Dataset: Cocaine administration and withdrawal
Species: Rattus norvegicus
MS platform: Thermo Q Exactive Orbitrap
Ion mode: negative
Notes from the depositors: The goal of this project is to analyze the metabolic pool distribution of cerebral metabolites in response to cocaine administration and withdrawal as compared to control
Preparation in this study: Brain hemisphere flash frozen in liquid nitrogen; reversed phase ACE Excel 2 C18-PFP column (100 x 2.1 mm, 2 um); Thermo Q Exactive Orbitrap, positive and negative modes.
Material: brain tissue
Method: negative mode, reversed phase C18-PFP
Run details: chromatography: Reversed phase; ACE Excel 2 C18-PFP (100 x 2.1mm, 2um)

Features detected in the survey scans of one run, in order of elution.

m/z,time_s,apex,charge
457.3,309,4.3e4,1
319.3,309,3.7e4,1
223.2,310,1.5e6,1
391.3,310,9.2e4,1
247.1,310,6.4e6,1
211.2,310,1.9e5,1
494.9,310,7.7e4,1
199.2,310,9.5e5,1
661.3,310,3.0e5,1
297.2,311,4.4e5,1
683.3,311,1.3e5,1
330.3,311,4.6e4,-
285.3,312,6.4e4,-
445.3,312,6.2e4,1
397.2,312,6.0e4,-
265.2,313,4.7e4,-
225.2,314,5.1e6,1
297.2,314,4.5e5,1
286.2,314,8.4e4,1
498.8,314,1.1e5,1
501.2,314,6.1e4,1
273.1,314,5.6e4,-
474.7,314,3.9e4,-
249.2,314,7.6e6,1
237.2,314,5.4e4,1
441.3,314,3.9e4,-
213.2,315,1.0e7,1
299.3,315,1.6e6,1
591.4,315,9.1e4,1
462.4,315,4.1e4,1
293.3,315,4.9e4,-
385.1,316,4.9e4,1
275.3,316,2.3e6,1
399.1,316,1.3e5,1
804.2,316,9.8e4,1
233.2,316,6.1e4,1
311.2,317,4.9e5,1
395.0,317,3.9e4,1
251.2,317,2.4e6,1
239.2,317,9.1e5,1
291.2,317,4.7e4,-
617.3,318,8.2e5,1
518.3,318,4.4e4,-
254.4,318,2.0e6,-
593.3,318,7.7e5,1
454.6,318,7.1e4,-
939.2,318,4.2e4,-
227.2,319,8.2e6,1
494.3,319,9.8e4,1
505.1,319,9.7e4,-
528.9,319,7.2e4,-
301.2,319,2.2e7,1
578.4,319,7.5e5,-
569.3,319,7.3e5,1
602.1,319,2.0e5,-
601.2,319,7.9e4,-
556.8,319,7.5e4,-
323.1,319,6.8e4,-
660.5,319,4.3e4,-
277.3,319,1.5e7,1
554.8,319,3.8e5,-
580.4,319,6.5e4,1
295.4,319,6.3e4,-
481.2,319,5.4e4,-
800.0,319,4.9e4,-
805.1,319,4.5e4,-
835.0,319,3.7e4,-
325.1,320,7.6e5,1
531.9,320,2.8e5,-
265.3,320,1.6e5,1
818.3,320,5.4e4,-
883.9,320,4.5e4,-
586.3,320,3.8e4,-
299.0,320,1.9e5,-
529.4,320,9.6e4,-
585.4,320,4.9e4,-
293.2,320,4.3e4,-
665.2,320,4.1e4,-
828.1,320,3.9e4,-
335.4,320,3.7e4,-
253.2,321,7.4e7,1
506.8,321,8.5e6,1
619.4,321,1.4e6,1
505.8,321,5.6e5,-
351.0,321,6.3e4,-
821.0,321,5.0e4,-
365.5,321,4.8e4,1
285.5,321,4.4e4,-
699.7,321,3.8e4,-
198.9,321,3.8e4,-
494.8,321,3.8e5,-
717.5,321,1.1e5,-
520.2,321,7.8e4,-
844.3,321,4.2e4,-
873.7,321,3.9e4,-
241.3,321,2.9e6,1
595.3,321,1.8e6,1
496.2,321,4.5e4,-
858.3,321,3.7e4,-
315.3,322,4.0e4,-
327.3,322,2.5e6,1
716.5,322,1.7e5,-
235.1,322,6.3e4,-
854.3,322,5.3e4,-
634.7,322,4.1e4,-
582.5,323,9.2e5,-
481.3,323,9.1e5,1
630.8,323,2.4e5,1
605.6,323,1.7e5,-
520.6,323,1.6e5,1
833.9,323,8.3e4,-
792.2,323,6.0e4,-
682.9,323,5.2e4,-
815.5,323,5.0e4,-
636.1,323,4.7e4,-
386.9,323,4.4e4,-
873.7,323,3.9e4,-
532.6,323,3.7e4,-
517.4,323,3.6e4,-
279.2,323,4.4e7,1
303.3,323,2.1e7,1
558.9,323,3.1e6,-
606.8,323,1.2e6,1
558.2,323,6.4e5,-
584.0,323,6.0e5,1
561.0,323,1.9e5,-
629.7,323,6.2e4,-
446.4,323,5.4e4,-
761.6,323,4.3e4,-
840.2,323,4.0e4,-
339.2,323,3.4e5,1
611.0,323,6.3e4,1
297.3,323,4.8e4,-
377.0,323,3.7e4,-
548.0,324,1.2e5,1
291.3,324,9.9e4,-
857.6,324,6.3e4,-
622.3,324,3.8e4,1
267.3,324,5.6e6,1
571.3,324,1.0e5,-
855.4,324,8.2e4,-
877.9,324,4.1e4,-
413.0,324,4.0e4,1
329.2,325,1.0e7,1
658.8,325,1.5e5,1
608.7,325,9.8e4,-
866.4,325,3.9e4,1
221.2,325,1.3e5,1
381.3,325,6.9e4,1
585.1,325,6.7e4,-
305.2,326,6.8e6,1
522.2,326,6.8e5,1
509.4,326,2.2e5,-
597.4,326,2.1e5,1
317.3,326,7.2e4,-
635.0,326,6.4e4,-
518.6,326,5.5e4,-
856.5,326,5.5e4,-
870.2,326,4.8e4,1
535.1,326,4.8e4,-
545.3,326,4.8e4,-
874.9,326,3.8e4,-
255.2,326,6.9e7,1
510.9,326,1.3e7,1
560.6,326,7.4e5,-
559.6,326,2.4e5,-
301.0,326,2.3e5,1
803.9,326,9.2e4,-
834.4,326,7.6e4,-
367.3,326,7.3e4,-
368.4,326,6.4e4,-
793.3,326,5.3e4,-
795.3,326,4.6e4,-
404.3,326,4.6e4,-
897.2,326,4.3e4,-
921.2,326,3.8e4,-
510.2,326,1.9e6,-
587.2,326,1.0e5,1
816.7,326,5.1e4,-
611.5,326,4.8e4,-
359.3,326,4.2e4,-
473.4,327,1.6e6,1
351.3,327,2.1e5,1
293.3,327,1.9e5,1
791.9,327,7.7e4,-
534.5,327,6.4e4,-
299.3,327,4.6e4,-
607.2,327,4.2e4,-
536.7,327,9.9e5,1
817.8,327,6.7e4,-
834.7,327,5.8e4,-
805.2,327,4.9e4,-
267.4,328,2.2e5,-
586.8,328,1.5e5,-
328.1,328,8.2e4,-
347.4,328,8.1e4,-
626.9,328,7.8e4,-
718.5,328,7.6e4,-
548.9,328,6.4e4,-
972.5,328,4.8e4,-
